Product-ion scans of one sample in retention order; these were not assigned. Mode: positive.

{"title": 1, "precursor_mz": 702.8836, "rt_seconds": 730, "mz_array": [158.964, 160.038, 177.110, 226.950, 328.030, 362.930, 430.914, 431.914, 439.195, 495.264, 498.905, 551.325, 566.884, 607.382, 663.452, 685.452, 699.493, 699.571], "intensity_array": [415, 113, 122, 659, 113, 131, 1000, 197, 335, 907, 250, 515, 175, 235, 745, 146, 113, 193]}

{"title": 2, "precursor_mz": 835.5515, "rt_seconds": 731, "mz_array": [158.965, 173.077, 174.079, 175.084, 226.951, 362.924, 430.916, 566.893, 566.949, 601.855, 634.874, 685.434, 702.859, 704.865, 831.546, 832.663, 833.534, 835.555], "intensity_array": [132, 1000, 133, 122, 958, 78, 151, 243, 73, 76, 158, 80, 234, 81, 73, 82, 80, 93]}

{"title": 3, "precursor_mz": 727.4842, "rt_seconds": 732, "mz_array": [685.436, 686.438, 687.440], "intensity_array": [1000, 426, 109]}

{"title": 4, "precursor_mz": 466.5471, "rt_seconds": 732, "mz_array": [129.982, 165.162, 189.068, 199.095, 226.954, 256.258, 265.964, 270.320, 271.303, 385.200, 401.214, 420.079, 427.359, 430.913, 463.293, 463.774, 464.491, 464.522], "intensity_array": [571, 676, 533, 598, 988, 494, 1000, 571, 598, 546, 546, 520, 571, 481, 637, 533, 650, 494]}

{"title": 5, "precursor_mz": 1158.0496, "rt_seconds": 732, "mz_array": [134.152, 158.963, 226.951, 294.936, 308.896, 416.997, 430.926, 434.299, 478.896, 494.563, 495.566, 498.907, 626.858, 685.441, 687.306, 702.869, 1071.801, 1140.257], "intensity_array": [88, 69, 158, 69, 69, 69, 78, 66, 63, 1000, 447, 115, 68, 116, 62, 70, 78, 70]}

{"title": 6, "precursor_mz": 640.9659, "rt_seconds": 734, "mz_array": [90.975, 158.964, 200.954, 226.950, 282.239, 301.204, 305.151, 311.290, 315.182, 339.314, 371.156, 420.431, 431.025, 469.329, 578.534, 637.512, 638.581, 639.408], "intensity_array": [95, 93, 95, 171, 89, 118, 101, 93, 95, 97, 151, 89, 97, 99, 107, 120, 144, 1000]}

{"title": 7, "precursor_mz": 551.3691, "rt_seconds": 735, "mz_array": [231.985, 273.248, 287.229, 291.019, 398.948, 465.361, 469.413, 481.332, 481.379, 487.885, 492.670, 508.672, 509.671, 510.675, 520.466, 548.617, 549.551, 549.617], "intensity_array": [278, 284, 256, 278, 250, 261, 261, 250, 926, 267, 358, 1000, 398, 597, 386, 318, 398, 858]}

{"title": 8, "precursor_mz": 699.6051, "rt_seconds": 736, "mz_array": [122.155, 136.133, 159.038, 227.060, 238.185, 248.281, 291.331, 363.098, 431.068, 431.123, 432.125, 499.136, 525.096, 567.161, 626.704, 665.197, 696.908, 697.767], "intensity_array": [102, 104, 679, 705, 132, 102, 98, 456, 100, 1000, 102, 310, 121, 191, 128, 102, 154, 160]}

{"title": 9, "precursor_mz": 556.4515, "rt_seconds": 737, "mz_array": [145.098, 203.159, 227.006, 258.215, 292.218, 311.336, 363.016, 419.014, 454.478, 490.528, 496.534, 497.532, 498.542, 508.668, 509.664, 553.505, 553.586, 554.580], "intensity_array": [207, 184, 230, 168, 191, 168, 240, 237, 214, 188, 1000, 296, 316, 690, 487, 260, 299, 237]}

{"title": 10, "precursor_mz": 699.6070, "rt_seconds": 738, "mz_array": [122.954, 158.056, 159.001, 162.810, 173.199, 227.005, 239.148, 363.012, 431.018, 433.404, 489.004, 567.026, 612.442, 635.024, 697.594, 697.659, 697.704, 697.740], "intensity_array": [109, 127, 492, 104, 109, 1000, 107, 351, 987, 113, 104, 234, 111, 152, 184, 159, 143, 143]}

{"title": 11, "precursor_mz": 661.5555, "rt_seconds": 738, "mz_array": [176.163, 179.153, 180.151, 184.933, 207.192, 221.167, 222.167, 224.930, 227.008, 304.352, 306.331, 333.323, 335.337, 437.308, 462.510, 658.661, 659.528, 659.675], "intensity_array": [103, 131, 109, 115, 119, 1000, 107, 123, 209, 147, 99, 243, 197, 95, 119, 197, 183, 189]}

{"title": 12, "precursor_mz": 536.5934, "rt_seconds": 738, "mz_array": [130.021, 159.008, 170.095, 259.269, 265.041, 266.021, 336.892, 402.039, 451.905, 453.900, 468.406, 469.445, 483.658, 489.528, 492.668, 533.711, 534.584, 534.706], "intensity_array": [374, 331, 367, 345, 338, 698, 331, 360, 374, 503, 324, 381, 324, 338, 496, 525, 396, 1000]}

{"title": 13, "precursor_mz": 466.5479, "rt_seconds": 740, "mz_array": [207.896, 226.954, 227.951, 235.131, 242.246, 242.283, 243.117, 243.247, 265.963, 282.315, 297.217, 315.043, 378.193, 430.929, 450.468, 463.279, 463.777, 464.738], "intensity_array": [422, 448, 362, 362, 663, 1000, 362, 388, 784, 396, 362, 379, 353, 371, 362, 526, 414, 431]}

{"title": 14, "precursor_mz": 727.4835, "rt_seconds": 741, "mz_array": [158.961, 184.890, 226.952, 252.872, 256.981, 274.182, 327.150, 343.915, 455.016, 475.331, 561.431, 582.425, 657.363, 685.432, 686.435, 687.437, 699.000, 725.607], "intensity_array": [95, 58, 95, 55, 60, 52, 62, 56, 56, 89, 65, 55, 56, 1000, 506, 130, 53, 56]}

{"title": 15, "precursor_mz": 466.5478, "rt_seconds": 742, "mz_array": [109.098, 113.132, 127.038, 171.219, 214.252, 236.124, 240.163, 242.246, 242.282, 264.942, 265.960, 284.927, 362.428, 362.924, 365.130, 462.545, 463.278, 463.773], "intensity_array": [696, 557, 607, 607, 633, 570, 570, 899, 873, 570, 671, 607, 570, 1000, 633, 595, 987, 620]}

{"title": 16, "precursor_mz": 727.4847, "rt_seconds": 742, "mz_array": [158.964, 197.977, 226.950, 255.144, 272.192, 280.256, 310.174, 321.870, 422.494, 471.379, 487.313, 641.478, 657.389, 661.493, 685.436, 686.437, 687.440, 725.465], "intensity_array": [75, 65, 67, 76, 68, 72, 63, 97, 65, 71, 81, 107, 65, 89, 1000, 490, 81, 107]}

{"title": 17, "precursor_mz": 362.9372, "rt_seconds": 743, "mz_array": [122.103, 130.146, 156.989, 158.963, 161.019, 163.082, 219.108, 226.951, 228.951, 263.118, 294.926, 294.967, 311.662, 352.763, 360.369, 361.114, 361.145, 361.209], "intensity_array": [54, 61, 43, 406, 47, 64, 44, 1000, 72, 62, 47, 69, 53, 54, 44, 107, 98, 47]}

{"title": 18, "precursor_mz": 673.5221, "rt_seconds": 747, "mz_array": [64.046, 158.963, 159.968, 173.123, 226.950, 232.900, 266.970, 268.847, 269.000, 325.300, 360.282, 362.924, 517.449, 640.445, 670.534, 670.624, 671.398, 671.513], "intensity_array": [663, 789, 516, 590, 926, 568, 505, 505, 611, 526, 495, 505, 495, 537, 611, 663, 748, 1000]}

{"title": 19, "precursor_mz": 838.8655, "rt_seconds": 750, "mz_array": [158.961, 226.951, 227.954, 268.964, 294.937, 362.925, 407.203, 430.909, 431.911, 437.190, 498.902, 566.892, 567.912, 634.877, 635.892, 702.865, 703.853, 770.850], "intensity_array": [280, 1000, 101, 90, 111, 314, 87, 160, 125, 109, 194, 398, 79, 118, 111, 284, 101, 134]}

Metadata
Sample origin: Cyanobacteria
Acquired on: maXis
Study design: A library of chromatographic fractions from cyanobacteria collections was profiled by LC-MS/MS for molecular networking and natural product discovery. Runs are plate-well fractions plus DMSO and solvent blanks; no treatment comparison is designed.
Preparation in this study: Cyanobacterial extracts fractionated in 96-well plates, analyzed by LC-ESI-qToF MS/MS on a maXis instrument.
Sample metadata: method: LC-ESI-qToF MS/MS, maXis
Title: Cyanobacteria
